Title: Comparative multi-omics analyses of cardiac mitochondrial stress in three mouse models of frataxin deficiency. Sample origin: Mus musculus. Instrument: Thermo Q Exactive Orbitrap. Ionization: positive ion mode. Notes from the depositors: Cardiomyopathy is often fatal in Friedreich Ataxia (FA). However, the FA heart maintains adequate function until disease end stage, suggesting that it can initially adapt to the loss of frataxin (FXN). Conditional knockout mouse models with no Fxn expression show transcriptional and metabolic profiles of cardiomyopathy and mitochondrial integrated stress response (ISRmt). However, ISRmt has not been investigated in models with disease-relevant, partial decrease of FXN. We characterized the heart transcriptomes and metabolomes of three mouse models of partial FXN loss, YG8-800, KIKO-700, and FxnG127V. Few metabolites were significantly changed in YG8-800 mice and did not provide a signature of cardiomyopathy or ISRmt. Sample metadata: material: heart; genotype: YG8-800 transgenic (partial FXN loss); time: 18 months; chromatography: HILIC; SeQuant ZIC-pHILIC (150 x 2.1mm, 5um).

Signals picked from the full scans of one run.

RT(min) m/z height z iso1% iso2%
10.82 248.123 6.4e4 - - -
10.82 368.155 6.2e4 - - -
10.82 190.050 4.7e4 - - -
10.84 239.138 4.6e5 - - -
10.84 117.066 4.5e5 - - -
10.84 146.045 3.9e5 - - -
10.84 345.077 3.4e5 1 16 -
10.84 210.087 2.9e5 - - -
10.84 333.085 1.8e5 - - -
10.84 234.096 1.6e5 - - -
10.84 99.055 1.2e5 - - -
10.84 228.111 9.4e4 - - -
10.84 228.090 8.9e4 - - -
10.84 204.086 8.6e4 - - -
10.84 241.154 8.1e4 - - -
10.84 301.187 7.8e4 - - -
10.84 688.102 6.3e4 - - -
10.84 342.139 5.6e4 - - -
10.84 119.060 4.9e4 - - -
10.84 215.102 4.8e4 - - -
10.84 83.139 4.6e4 - - -
10.84 122.071 2.6e4 - - -
10.86 323.144 4.4e5 - - -
10.86 73.901 4.3e5 - - -
10.86 724.082 3.1e5 1 29 -
10.86 524.057 3.0e5 1 24 -
10.86 789.129 2.8e5 1 31 -
10.86 298.087 2.8e5 2 27 -
10.86 272.079 2.5e5 - - -
10.86 715.062 2.4e5 - - -
10.86 428.036 2.3e5 - - -
10.86 737.613 1.9e5 1 23 -
10.86 148.060 1.6e5 - - -
10.86 212.082 1.3e5 - - -
10.86 132.065 1.2e5 - - -
10.86 164.082 1.1e5 - - -
10.86 748.604 8.5e4 - - -
10.86 742.092 7.6e4 - - -
10.86 140.010 7.6e4 - - -
10.86 335.063 7.5e4 - - -
10.86 74.012 7.0e4 - - -
10.86 325.112 6.9e4 - - -
10.86 719.055 6.7e4 - - -
10.86 304.175 6.4e4 - - -
10.86 161.055 6.3e4 - - -
10.86 228.123 5.9e4 - - -
10.86 282.118 4.4e4 - - -
10.88 713.066 3.0e5 - - -
10.88 995.670 2.3e5 2 82 -
10.88 244.165 2.3e5 - - -
10.88 668.106 2.3e5 2 47 -
10.88 204.097 1.6e5 - - -
10.88 172.071 1.5e5 - - -
10.88 245.113 1.4e5 - - -
10.88 378.115 1.3e5 - - -
10.88 178.071 1.2e5 - - -
10.88 686.598 1.2e5 - - -
10.88 338.049 1.1e5 - - -
10.88 340.046 9.7e4 - - -
10.88 158.081 9.3e4 - - -
10.88 97.028 9.3e4 - - -
10.88 539.226 9.0e4 - - -
10.88 166.027 8.9e4 - - -
10.88 383.217 8.5e4 - - -
10.88 768.088 7.4e4 - - -
10.88 173.021 7.1e4 - - -
10.88 211.096 6.3e4 - - -
10.88 112.075 5.9e4 - - -
10.88 321.056 5.9e4 - - -
10.88 83.061 5.9e4 - - -
10.88 445.741 5.2e4 - - -
10.88 269.135 5.2e4 - - -
10.88 422.183 5.0e4 - - -
10.90 200.068 4.1e5 - - -
10.90 214.099 3.6e5 - - -
10.90 238.044 3.6e5 - - -
10.90 338.155 3.5e5 - - -
10.90 711.068 3.1e5 - - -
10.90 218.150 2.3e5 - - -
10.90 284.079 2.0e5 - - -
10.90 879.170 1.8e5 1 39 -
10.90 717.060 1.6e5 - - -
10.90 70.065 1.3e5 - - -
10.90 782.633 1.2e5 - - -
10.90 302.134 1.1e5 - - -
10.90 364.116 1.0e5 - - -
10.90 431.118 9.7e4 - - -
10.90 175.107 9.0e4 - - -
10.90 435.160 9.0e4 - - -
10.90 294.039 8.8e4 - - -
10.90 278.045 8.0e4 - - -
10.90 288.118 7.9e4 - - -
10.90 179.063 6.9e4 - - -
10.90 661.115 6.1e4 - - -
10.90 564.049 5.6e4 - - -
10.90 512.156 4.9e4 - - -
10.90 76.231 4.8e4 - - -
10.90 336.052 4.5e4 - - -
10.92 88.039 4.0e5 - - -
10.92 147.071 1.8e5 - - -
10.92 252.107 1.8e5 - - -
10.92 427.150 1.5e5 - - -
10.92 365.104 1.3e5 - - -
10.92 320.090 1.3e5 - - -
10.92 709.072 1.2e5 - - -
10.92 220.063 1.1e5 - - -
10.92 270.108 1.1e5 - - -
10.92 359.191 9.8e4 - - -
10.92 875.202 8.5e4 - - -
10.92 240.142 7.4e4 - - -
10.92 400.243 6.3e4 - - -
10.92 248.160 6.3e4 - - -
10.92 448.165 6.1e4 - - -
10.92 217.060 6.0e4 - - -
10.92 346.160 5.5e4 - - -
10.92 142.061 5.2e4 - - -
10.92 248.090 5.0e4 - - -
10.92 177.043 4.5e4 - - -
10.94 212.084 3.6e5 - - -
10.94 213.094 2.4e5 - - -
10.94 164.092 2.4e5 - - -
10.94 298.096 1.6e5 - - -
10.94 215.094 1.5e5 - - -
10.94 276.066 1.5e5 - - -
10.94 132.071 1.3e5 - - -
10.94 212.109 1.2e5 - - -
10.94 212.078 6.8e4 - - -
10.94 250.050 5.8e4 - - -
10.94 142.050 5.7e4 - - -
10.94 684.201 5.5e4 - - -
10.94 257.149 5.4e4 - - -
10.94 212.068 5.3e4 - - -
10.94 191.164 5.0e4 - - -
10.94 256.165 4.4e4 - - -
10.96 70.065 2.4e5 - - -
10.96 250.093 2.3e5 - - -
10.96 253.081 2.1e5 - - -
10.96 343.164 1.8e5 - - -
10.96 204.123 1.8e5 - - -
10.96 159.069 1.5e5 - - -
10.96 159.083 1.3e5 - - -
10.96 270.148 1.1e5 - - -
10.96 172.116 1.0e5 - - -
10.96 246.079 6.1e4 - - -
10.96 708.078 5.8e4 - - -
10.96 102.066 5.6e4 - - -
10.96 276.166 4.7e4 - - -
10.96 124.052 3.8e4 - - -
10.98 176.109 4.3e5 - - -
10.98 637.134 3.8e5 1 24 -
10.98 387.190 2.8e5 - - -
10.98 176.093 2.1e5 - - -
10.98 132.081 1.8e5 - - -
10.98 76.076 1.8e5 - - -
10.98 210.112 9.5e4 - - -
10.98 537.222 8.2e4 - - -
10.98 301.223 6.5e4 - - -
10.98 391.158 6.4e4 - - -
10.98 318.177 5.6e4 - - -
10.98 159.066 5.2e4 - - -
10.98 473.119 4.9e4 - - -
10.98 563.125 4.8e4 - - -
10.98 156.138 3.8e4 - - -
10.98 144.102 3.4e4 - - -
10.98 279.093 3.4e4 - - -
11.00 132.072 2.3e5 - - -
11.00 132.082 2.1e5 - - -
11.00 214.058 1.9e5 - - -
11.00 176.090 1.1e5 - - -
11.00 134.081 1.1e5 - - -
11.00 132.083 9.5e4 - - -
11.00 138.055 8.8e4 - - -
11.00 166.049 8.3e4 - - -
11.00 215.157 7.6e4 - - -
11.00 84.081 5.4e4 - - -
11.00 126.102 5.1e4 - - -
11.00 125.090 4.6e4 - - -
11.00 168.076 4.3e4 - - -
11.00 124.075 4.0e4 - - -
11.00 133.082 4.0e4 - - -
11.00 140.034 3.2e4 - - -
11.02 141.066 1.8e5 - - -
11.02 545.147 1.4e5 - - -
11.02 392.033 1.1e5 - - -
11.02 269.114 1.1e5 - - -
11.02 149.059 1.0e5 - - -
11.02 127.086 8.0e4 - - -
11.02 169.079 7.8e4 - - -
11.02 100.112 7.0e4 - - -
11.02 213.159 6.7e4 - - -
11.02 262.141 6.4e4 - - -
11.02 149.023 5.9e4 - - -
11.02 167.093 5.0e4 - - -
11.02 97.076 4.5e4 - - -
11.02 231.134 3.6e4 - - -
11.02 760.219 3.2e4 - - -
11.02 157.097 3.1e4 - - -
11.02 172.096 2.8e4 - - -
11.04 523.165 2.7e5 1 16 -
11.04 194.117 2.3e5 - - -
